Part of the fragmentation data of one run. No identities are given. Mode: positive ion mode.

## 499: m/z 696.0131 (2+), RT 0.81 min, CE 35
{132.2953, 11}; {133.0860, 36}; {147.3293, 11}; {147.3489, 15}; {147.3583, 42}; {147.3683, 22}; {147.3784, 14}; {173.4609, 100}
{183.9442, 11}; {199.8158, 12}; {217.6162, 13}; {263.5349, 13}; {269.5236, 11}; {301.0562, 12}; {365.8573, 13}; {1288.2396, 16}
{1344.9578, 20}; {1345.9580, 23}

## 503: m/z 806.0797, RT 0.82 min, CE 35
{89.0597, 100}; {104.1364, 34}; {133.0863, 48}; {592.3597, 74}; {713.1681, 61}; {799.2044, 64}

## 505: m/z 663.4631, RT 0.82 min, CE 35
{83.9152, 6}; {169.1565, 5}; {178.1438, 6}; {195.8724, 6}; {249.9589, 6}; {327.0783, 8}; {350.4136, 6}; {354.0733, 6}
{374.8396, 7}; {383.1426, 15}; {439.2047, 26}; {495.2675, 50}; {551.3291, 25}; {607.3907, 28}; {663.4655, 100}

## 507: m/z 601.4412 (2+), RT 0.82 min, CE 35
{119.5674, 7}; {126.1460, 7}; {133.0860, 36}; {134.0902, 8}; {134.7960, 7}; {148.5433, 8}; {173.4627, 100}; {175.3262, 8}
{177.1126, 11}; {296.9606, 11}; {347.7682, 10}; {417.2607, 11}; {426.5098, 9}; {468.8593, 10}; {639.5150, 9}; {782.3017, 10}
{1048.5991, 11}

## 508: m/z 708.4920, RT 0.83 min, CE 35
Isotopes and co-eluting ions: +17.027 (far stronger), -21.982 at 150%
{89.0602, 26}; {121.0656, 11}; {133.0870, 19}; {194.1874, 13}; {227.2022, 21}; {277.2189, 11}; {439.2076, 25}; {459.4832, 13}
{495.2699, 67}; {551.3322, 19}; {576.4357, 15}; {607.3956, 22}; {663.4606, 49}; {666.2468, 13}; {708.4998, 100}

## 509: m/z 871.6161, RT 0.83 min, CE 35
{98.9760, 43}; {116.8908, 59}; {122.0587, 56}; {124.0270, 81}; {132.1522, 73}; {283.0944, 79}; {289.1971, 85}; {314.3929, 85}
{371.0044, 100}; {601.9481, 98}

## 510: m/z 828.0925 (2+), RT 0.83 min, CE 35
{136.9316, 7}; {136.9541, 7}; {140.2954, 8}; {146.9113, 8}; {165.4955, 8}; {173.3549, 8}; {173.4577, 100}; {173.4670, 21}
{175.1468, 8}; {254.3306, 9}; {304.3898, 10}; {450.4726, 14}; {529.7479, 10}; {823.0117, 10}; {1027.1880, 10}; {1041.2632, 11}
{1222.1105, 10}; {1378.1960, 12}

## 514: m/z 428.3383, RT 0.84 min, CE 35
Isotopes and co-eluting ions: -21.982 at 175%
{71.0485, 81}; {89.0597, 100}; {99.9441, 68}; {103.0391, 92}; {222.0154, 79}; {354.1163, 86}

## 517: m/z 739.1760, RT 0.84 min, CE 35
{89.0598, 47}; {133.0860, 83}; {143.1464, 58}; {204.1079, 71}; {211.1943, 74}; {242.1550, 75}; {259.8638, 84}; {308.7938, 100}
{394.2531, 79}; {570.4388, 96}; {680.2856, 87}

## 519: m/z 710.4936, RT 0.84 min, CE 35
{89.0604, 68}; {90.9948, 67}; {99.9543, 62}; {133.0865, 100}; {198.9590, 64}; {353.9547, 70}; {396.0362, 67}; {414.2094, 64}
{474.0121, 65}

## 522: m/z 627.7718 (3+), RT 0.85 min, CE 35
{152.0223, 7}; {171.5192, 8}; {173.4620, 100}; {177.1125, 20}; {192.1260, 8}; {356.4099, 10}; {371.2514, 9}; {415.2550, 12}
{525.6441, 11}; {617.4266, 10}; {666.1191, 10}; {829.7766, 11}; {1699.7145, 11}

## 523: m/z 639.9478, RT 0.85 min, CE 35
{84.9608, 44}; {89.0598, 100}; {197.8670, 41}; {211.8007, 46}; {292.3268, 50}; {382.1692, 59}; {417.9592, 50}

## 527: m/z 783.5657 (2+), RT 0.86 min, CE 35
{133.0860, 6}; {133.6620, 4}; {154.4652, 4}; {162.7267, 6}; {173.4612, 100}; {175.3732, 5}; {185.1485, 5}; {186.0288, 5}
{197.9850, 4}; {285.7489, 5}; {381.9966, 6}; {389.2485, 5}; {432.9259, 5}; {442.4109, 6}; {487.7795, 6}

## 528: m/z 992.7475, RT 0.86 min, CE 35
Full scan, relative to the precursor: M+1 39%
{114.9935, 47}; {195.0421, 74}; {197.9086, 67}; {211.0951, 64}; {350.3783, 79}; {366.2064, 93}; {382.0805, 100}; {395.9721, 77}
{635.1249, 76}; {787.1313, 98}

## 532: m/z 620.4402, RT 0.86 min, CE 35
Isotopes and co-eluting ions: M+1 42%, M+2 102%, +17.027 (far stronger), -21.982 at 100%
{76.9773, 8}; {89.0598, 16}; {93.8855, 8}; {93.9812, 9}; {108.8722, 7}; {133.0859, 25}; {165.0683, 8}; {167.9692, 8}
{265.1636, 8}; {277.2170, 19}; {302.1130, 7}; {306.0003, 8}; {386.6693, 7}; {491.2866, 12}; {578.3057, 8}; {603.4104, 17}
{613.3544, 9}; {620.4417, 100}

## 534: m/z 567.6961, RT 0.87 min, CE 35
{73.0285, 51}; {89.0597, 100}; {166.8299, 55}; {407.0408, 50}; {546.4694, 56}

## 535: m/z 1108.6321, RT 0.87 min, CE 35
{106.8541, 45}; {107.0196, 51}; {168.0216, 80}; {236.8447, 70}; {293.1777, 72}; {407.3374, 87}; {560.6335, 89}; {761.2850, 88}
{855.5743, 100}; {1059.7925, 94}

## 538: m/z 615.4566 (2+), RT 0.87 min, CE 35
{117.2897, 8}; {119.5253, 8}; {126.1731, 8}; {131.0767, 8}; {133.0858, 19}; {134.7873, 10}; {139.4910, 9}; {142.8483, 10}
{145.0205, 10}; {173.4545, 31}; {173.4635, 100}; {201.8407, 10}; {280.8190, 12}; {364.2466, 13}; {414.5846, 11}; {428.8688, 12}
{493.8215, 11}

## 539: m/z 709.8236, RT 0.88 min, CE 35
{82.9378, 22}; {89.0604, 94}; {117.0923, 26}; {133.0871, 100}; {133.1090, 23}; {154.1198, 23}; {361.3206, 26}; {374.8693, 27}
{377.8836, 25}; {397.9072, 24}; {496.2726, 52}; {542.8666, 25}; {608.3998, 39}; {664.4586, 33}

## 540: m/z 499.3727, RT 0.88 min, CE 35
{89.0597, 85}; {117.9714, 37}; {145.9683, 43}; {164.9205, 65}; {294.8788, 100}; {362.8655, 79}; {459.6862, 47}

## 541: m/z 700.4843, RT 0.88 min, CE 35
{89.0603, 100}; {97.0233, 20}; {133.0868, 44}; {210.9455, 21}; {220.1068, 20}; {402.8073, 20}; {414.4250, 24}; {424.2156, 21}
{459.2003, 21}; {480.8110, 22}

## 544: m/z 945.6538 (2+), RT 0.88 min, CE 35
{153.9277, 4}; {173.4596, 100}; {198.8178, 5}; {247.2715, 5}; {324.2474, 6}; {327.5781, 6}; {452.0799, 6}; {488.4345, 6}
{858.6111, 7}; {1047.2283, 8}; {1299.4537, 7}

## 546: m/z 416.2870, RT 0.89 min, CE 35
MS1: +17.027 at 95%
{87.9195, 33}; {89.0597, 100}; {122.0765, 46}; {124.1564, 38}; {129.9022, 39}; {132.8521, 44}; {133.0863, 53}; {239.9130, 36}
{269.0559, 42}; {289.1370, 41}; {289.9517, 40}; {338.2131, 41}

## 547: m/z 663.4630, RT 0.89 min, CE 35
{158.9542, 6}; {180.1022, 8}; {203.9722, 6}; {383.1422, 24}; {386.4777, 6}; {439.2053, 19}; {473.8246, 6}; {494.5468, 6}
{495.2672, 48}; {527.0015, 7}; {551.3298, 22}; {607.3926, 30}; {663.4652, 100}

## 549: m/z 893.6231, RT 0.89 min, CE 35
{156.1116, 86}; {222.2735, 67}; {279.9709, 86}; {484.3312, 100}; {524.7361, 94}; {543.8993, 99}; {556.5794, 89}

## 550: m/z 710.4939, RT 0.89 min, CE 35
{87.0446, 100}; {89.0603, 73}; {97.0462, 54}; {124.0811, 64}; {133.0867, 77}; {169.1945, 50}; {347.2404, 59}; {377.2534, 54}
{456.0207, 52}; {606.8741, 54}; {705.5087, 59}

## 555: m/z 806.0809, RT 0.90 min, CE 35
{89.0597, 67}; {112.8666, 35}; {133.0862, 100}; {133.9613, 52}; {135.0706, 49}; {139.9689, 47}; {153.8581, 39}; {170.9892, 47}
{177.1122, 62}; {206.1160, 50}; {283.0225, 56}; {325.0571, 54}; {338.3143, 54}; {384.3490, 55}; {407.7644, 50}; {444.4529, 63}
{500.5021, 65}; {715.1021, 62}

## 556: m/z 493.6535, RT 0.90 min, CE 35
{89.0598, 100}; {133.0861, 50}; {153.0731, 44}; {372.1710, 42}

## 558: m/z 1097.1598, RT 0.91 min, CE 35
{105.0354, 29}; {108.9729, 33}; {109.9417, 30}; {118.9020, 31}; {133.0860, 100}; {135.0955, 37}; {145.8193, 40}; {156.0414, 49}
{177.1122, 55}; {236.9493, 58}; {262.0898, 52}; {380.0917, 51}; {440.6683, 54}; {533.1617, 49}; {565.6841, 61}; {712.5580, 53}
{983.6301, 58}

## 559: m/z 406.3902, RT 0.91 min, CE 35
{74.0964, 52}; {76.9651, 50}; {164.9209, 100}; {258.2905, 59}; {348.9473, 58}

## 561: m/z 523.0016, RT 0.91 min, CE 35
{89.0597, 38}; {97.5322, 11}; {104.4863, 11}; {106.4901, 12}; {167.5850, 12}; {173.4603, 100}; {216.4757, 12}; {357.7165, 15}
{396.9088, 12}

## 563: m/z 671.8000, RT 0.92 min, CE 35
{89.0597, 100}; {133.0862, 44}; {191.0310, 28}; {373.2365, 29}

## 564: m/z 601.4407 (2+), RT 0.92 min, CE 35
{117.0902, 5}; {120.6544, 6}; {132.8100, 6}; {133.0860, 30}; {155.3536, 6}; {161.6241, 6}; {169.4544, 6}; {173.4591, 100}
{177.1130, 10}; {191.3046, 7}; {221.1389, 8}; {223.3320, 7}; {259.5252, 6}; {287.7934, 7}; {402.1523, 7}; {413.7290, 7}
{591.2963, 7}; {661.2156, 9}

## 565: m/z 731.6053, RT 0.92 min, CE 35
{89.0603, 100}; {133.0867, 62}; {134.0908, 39}; {166.9725, 51}; {236.1649, 46}; {359.8861, 52}; {534.2745, 50}

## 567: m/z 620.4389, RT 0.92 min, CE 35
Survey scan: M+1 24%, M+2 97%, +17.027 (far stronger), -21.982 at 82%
{87.0440, 12}; {89.0597, 40}; {121.0647, 17}; {133.0858, 31}; {169.0122, 14}; {233.1909, 17}; {235.2905, 13}; {277.2164, 34}
{380.9245, 14}; {560.1870, 12}; {603.4106, 24}; {620.4423, 100}

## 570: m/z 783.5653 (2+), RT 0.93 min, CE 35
{131.8576, 11}; {142.6284, 11}; {148.5407, 14}; {149.5141, 11}; {153.1767, 12}; {173.4577, 100}; {173.4666, 33}; {254.2303, 17}
{278.7978, 17}; {290.8770, 17}; {446.6585, 16}; {764.9191, 19}; {1046.5028, 23}; {1115.4270, 18}; {1270.3821, 18}; {1522.0619, 27}

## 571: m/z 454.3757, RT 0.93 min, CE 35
{89.0597, 100}; {97.1080, 39}; {100.8988, 38}; {133.0858, 49}; {142.0976, 42}; {143.0215, 42}; {260.8097, 40}; {263.7055, 41}
{298.8414, 44}; {301.8009, 44}; {363.6844, 51}; {448.2232, 44}

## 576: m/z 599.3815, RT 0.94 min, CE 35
{89.0597, 100}; {90.0598, 38}; {133.0860, 51}; {275.8024, 40}; {411.8170, 47}

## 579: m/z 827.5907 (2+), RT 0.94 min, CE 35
{168.7090, 11}; {173.4555, 95}; {173.4652, 100}; {174.1297, 9}; {198.3484, 10}; {252.2449, 10}; {265.5774, 10}; {372.0249, 11}
{608.3613, 10}; {784.4611, 13}; {1018.2908, 13}

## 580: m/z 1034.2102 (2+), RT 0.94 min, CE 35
{162.1952, 8}; {173.4561, 100}; {173.4659, 64}; {175.5267, 7}; {187.5494, 8}; {225.2534, 9}; {266.8251, 8}; {290.5576, 9}
{316.4741, 10}; {358.0909, 10}; {412.8461, 8}; {453.4364, 9}; {607.5172, 9}; {800.3441, 9}; {1244.9054, 11}; {1591.7061, 9}
{1931.1760, 11}; {1955.9274, 10}

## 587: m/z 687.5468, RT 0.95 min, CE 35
{85.0413, 42}; {87.0440, 61}; {89.0598, 100}; {133.0858, 67}; {139.0213, 43}; {169.2035, 42}; {171.9274, 40}; {179.9324, 38}
{192.9414, 45}; {200.8530, 45}; {256.0497, 54}; {405.2873, 49}; {452.7782, 52}; {594.7397, 47}; {617.7632, 48}

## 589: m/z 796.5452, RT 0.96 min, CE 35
{87.8924, 8}; {91.1133, 9}; {107.0953, 9}; {108.9015, 9}; {121.8874, 11}; {133.0859, 17}; {146.1772, 11}; {151.8184, 12}
{227.2007, 40}; {288.1761, 17}; {376.8299, 18}; {376.8592, 16}; {455.9845, 18}; {472.1847, 20}; {796.5453, 100}

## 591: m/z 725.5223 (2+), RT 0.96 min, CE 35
{131.6010, 5}; {133.0859, 38}; {133.4677, 5}; {134.0893, 7}; {145.4011, 6}; {173.4577, 100}; {173.4670, 22}; {177.1124, 17}
{192.9589, 6}; {216.8992, 6}; {221.1392, 8}; {234.0020, 6}; {262.0753, 7}; {470.9974, 8}; {493.4866, 7}; {727.0312, 10}
{755.4258, 7}; {840.1968, 8}

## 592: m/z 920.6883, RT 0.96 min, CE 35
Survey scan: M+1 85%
{133.0862, 100}; {320.2666, 100}; {369.0198, 86}; {372.6602, 86}; {375.9498, 80}; {578.1830, 99}

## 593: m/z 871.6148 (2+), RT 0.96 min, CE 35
{151.1904, 11}; {173.4546, 43}; {173.4640, 100}; {187.4341, 13}; {196.1865, 13}; {271.4176, 13}; {321.7816, 15}; {396.2755, 13}
{474.2344, 14}; {498.0305, 14}; {531.2444, 15}; {538.6587, 17}; {1035.9513, 14}; {1257.2134, 15}; {1405.1158, 15}; {1585.7278, 15}
{1629.2661, 16}

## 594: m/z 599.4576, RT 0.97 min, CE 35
{89.0598, 30}; {129.5141, 11}; {133.0860, 16}; {160.7531, 8}; {173.4606, 100}; {302.4299, 10}; {356.7353, 8}

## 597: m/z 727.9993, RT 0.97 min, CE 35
{89.0604, 100}; {133.0867, 53}; {170.0541, 42}; {269.8326, 44}; {301.1211, 38}; {631.0305, 39}; {706.4861, 45}

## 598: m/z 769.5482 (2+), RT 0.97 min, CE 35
{133.0862, 75}; {154.1711, 11}; {173.4557, 100}; {173.4655, 88}; {177.1124, 43}; {184.4684, 13}; {204.5665, 13}; {221.1383, 21}
{243.1517, 15}; {249.2013, 14}; {303.0420, 14}; {385.3674, 17}; {769.5489, 27}; {883.7643, 14}; {1124.8245, 17}

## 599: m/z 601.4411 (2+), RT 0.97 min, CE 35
{117.0911, 11}; {133.0861, 90}; {134.0894, 10}; {173.4597, 100}; {177.1123, 30}; {221.1385, 20}; {270.7346, 8}; {283.1756, 14}
{357.3383, 10}; {408.4007, 9}; {417.2597, 14}; {529.8135, 9}; {593.4308, 12}; {663.8055, 11}; {908.3967, 10}; {971.7971, 10}
{1009.7426, 13}; {1057.2511, 11}

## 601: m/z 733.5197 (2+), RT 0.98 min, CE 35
{133.0860, 48}; {147.3414, 22}; {147.3512, 25}; {147.3602, 44}; {147.3705, 21}; {147.3795, 17}; {173.4589, 100}; {218.6260, 16}
{221.1379, 14}; {246.0470, 14}; {248.3747, 14}; {263.2595, 14}; {265.6885, 13}; {364.4612, 15}; {379.1357, 14}; {622.5543, 17}
{717.5250, 18}; {1268.1686, 16}

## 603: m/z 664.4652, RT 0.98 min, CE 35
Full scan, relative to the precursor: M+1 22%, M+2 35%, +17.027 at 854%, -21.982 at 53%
{89.0598, 31}; {93.0476, 13}; {133.0860, 48}; {170.0594, 15}; {195.1384, 13}; {277.2177, 21}; {327.0773, 14}; {372.0610, 15}
{463.9753, 17}; {495.2687, 15}; {496.2711, 25}; {535.3127, 18}; {637.1857, 13}; {647.4365, 33}; {664.4678, 100}

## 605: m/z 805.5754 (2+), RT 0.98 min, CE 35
{139.2696, 6}; {158.0032, 5}; {158.2444, 5}; {165.0059, 6}; {170.4014, 6}; {173.4612, 100}; {193.4149, 6}; {221.8988, 6}
{347.5475, 6}; {425.4854, 7}; {438.4930, 7}; {503.8790, 7}; {822.7677, 9}; {892.3630, 9}; {1209.1895, 7}; {1507.5010, 8}

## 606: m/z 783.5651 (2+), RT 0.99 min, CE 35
{134.3260, 14}; {144.3475, 18}; {151.2168, 16}; {163.2210, 18}; {168.4932, 22}; {173.4562, 100}; {173.4657, 70}; {185.2777, 16}
{186.1682, 17}; {191.6013, 23}; {285.1609, 21}; {549.9061, 24}; {787.0464, 27}; {1453.2888, 25}; {1463.2708, 22}; {1522.0427, 27}

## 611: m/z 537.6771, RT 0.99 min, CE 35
{89.0596, 100}; {133.0860, 64}; {173.1174, 41}; {177.1124, 62}; {206.8514, 41}; {229.9813, 42}; {315.2247, 41}; {465.5439, 49}

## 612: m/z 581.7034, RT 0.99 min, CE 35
{89.0598, 94}; {92.9080, 63}; {93.1106, 64}; {133.0860, 100}; {153.0637, 68}; {217.1908, 64}; {244.0740, 60}; {487.0778, 70}

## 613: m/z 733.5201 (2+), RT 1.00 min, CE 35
{133.0860, 14}; {147.3318, 12}; {147.3416, 17}; {147.3518, 25}; {147.3622, 47}; {147.3715, 17}; {147.3808, 17}; {150.3118, 14}
{154.9208, 12}; {173.4577, 100}; {213.8770, 18}; {327.4036, 18}; {415.1844, 18}; {602.2542, 18}; {1091.1385, 17}; {1424.1115, 17}
{1450.0496, 17}

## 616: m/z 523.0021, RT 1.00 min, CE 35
{89.0598, 100}; {101.9354, 42}; {107.9051, 40}; {133.0861, 44}; {140.8873, 45}; {143.1457, 42}; {395.2570, 46}; {435.1698, 43}

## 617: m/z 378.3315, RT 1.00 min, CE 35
{65.0654, 38}; {71.0854, 50}; {73.0284, 95}; {85.1013, 60}; {89.0598, 84}; {90.9304, 44}; {146.0991, 36}; {151.0969, 100}

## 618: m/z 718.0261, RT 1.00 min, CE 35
{89.0604, 100}; {129.8375, 13}; {133.0871, 60}; {177.1136, 21}

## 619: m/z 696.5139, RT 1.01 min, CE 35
{89.0597, 100}; {113.0593, 46}; {133.0857, 69}; {227.0643, 43}; {245.7594, 46}; {418.8418, 45}; {442.9965, 44}

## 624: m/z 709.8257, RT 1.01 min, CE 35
{89.0603, 100}; {133.0865, 53}; {154.9352, 31}; {177.1135, 37}; {187.9016, 38}; {191.9345, 29}; {307.8737, 32}; {383.1437, 32}
{427.4950, 31}; {453.1497, 30}; {498.0524, 31}; {552.3347, 33}; {603.2068, 29}; {664.4617, 69}

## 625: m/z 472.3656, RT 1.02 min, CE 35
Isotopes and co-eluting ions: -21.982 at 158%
{79.9690, 100}; {80.8989, 67}; {89.0599, 89}; {102.9727, 63}; {145.9989, 69}; {282.9524, 82}; {436.1566, 75}

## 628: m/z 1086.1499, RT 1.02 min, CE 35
{104.9268, 48}; {132.8860, 68}; {150.0971, 81}; {226.0401, 96}; {235.2088, 99}; {278.9244, 87}; {658.9958, 99}; {857.4131, 94}
{971.2118, 100}

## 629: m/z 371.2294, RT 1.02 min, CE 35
{71.0854, 66}; {89.0598, 48}; {101.0597, 58}; {129.0546, 100}; {147.0654, 62}; {189.1450, 49}; {253.7846, 45}; {267.0166, 48}
{307.1566, 49}

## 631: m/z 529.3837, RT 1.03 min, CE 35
{89.0597, 100}; {133.0860, 70}; {167.8979, 57}; {328.6890, 43}; {353.7375, 40}; {503.6914, 51}; {523.8409, 43}

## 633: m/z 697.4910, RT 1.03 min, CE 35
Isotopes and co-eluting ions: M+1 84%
{105.3503, 12}; {109.3882, 11}; {122.4044, 12}; {124.3596, 11}; {173.4541, 31}; {173.4635, 100}; {179.7254, 10}; {192.7751, 10}
{455.9491, 12}

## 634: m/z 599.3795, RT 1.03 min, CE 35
{89.0597, 100}; {91.1268, 31}; {133.0859, 71}; {171.8996, 35}; {176.0069, 33}; {243.8203, 38}; {313.8737, 32}; {360.4263, 35}
{473.1176, 36}; {481.8924, 37}

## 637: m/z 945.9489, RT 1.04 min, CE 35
{113.1058, 54}; {120.0935, 56}; {133.0860, 82}; {235.7974, 77}; {337.3009, 88}; {652.6597, 100}

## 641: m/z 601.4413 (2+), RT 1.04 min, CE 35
{133.0861, 50}; {134.0894, 18}; {135.0899, 11}; {146.6706, 11}; {159.5733, 12}; {162.9024, 10}; {173.4559, 100}; {173.4655, 85}
{177.1120, 16}; {184.3648, 13}; {211.5341, 12}; {227.6727, 13}; {240.0324, 13}; {304.9152, 15}; {463.3055, 14}; {489.2712, 19}
{714.6544, 17}; {719.1183, 17}

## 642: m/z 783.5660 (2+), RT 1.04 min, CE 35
{133.0866, 8}; {147.6330, 7}; {152.5061, 7}; {169.4218, 7}; {173.4574, 100}; {173.4670, 28}; {215.3693, 9}; {457.2195, 11}
{497.8263, 10}; {654.1732, 10}; {817.3995, 10}; {837.4348, 17}; {851.9652, 12}; {887.7014, 11}; {1336.5643, 10}

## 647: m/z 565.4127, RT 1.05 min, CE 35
{89.0599, 100}; {133.0860, 52}; {258.0831, 57}; {340.8376, 52}

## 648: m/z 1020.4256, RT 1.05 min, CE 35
{105.0399, 60}; {141.1064, 60}; {152.0336, 65}; {222.0236, 77}; {554.7932, 88}; {622.0811, 93}; {634.8193, 90}; {778.9406, 100}
{910.5176, 83}

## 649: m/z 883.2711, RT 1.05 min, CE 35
{96.8689, 51}; {109.1224, 65}; {126.8298, 62}; {126.9336, 56}; {130.0087, 57}; {222.9098, 75}; {235.2641, 87}; {256.8979, 79}
{260.9843, 85}; {291.9232, 81}; {402.0877, 96}; {639.1810, 100}

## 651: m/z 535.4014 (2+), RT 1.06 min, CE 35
{103.3420, 10}; {106.4053, 8}; {117.4534, 8}; {133.0860, 34}; {134.3717, 8}; {143.9337, 8}; {155.5290, 8}; {157.1479, 10}
{173.4541, 34}; {173.4636, 100}; {177.1117, 10}; {215.1194, 10}; {221.7250, 10}; {247.1049, 9}; {306.0509, 11}; {428.2625, 14}
{812.6407, 11}; {995.9906, 16}

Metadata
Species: Homo sapiens
MS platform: Obitrap ID-X Tribrid
Clinical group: deceased body donor
Decomposition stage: Fresh
Material: tibial bone
Time: 2-10 days (fresh, pre-placement)
Method: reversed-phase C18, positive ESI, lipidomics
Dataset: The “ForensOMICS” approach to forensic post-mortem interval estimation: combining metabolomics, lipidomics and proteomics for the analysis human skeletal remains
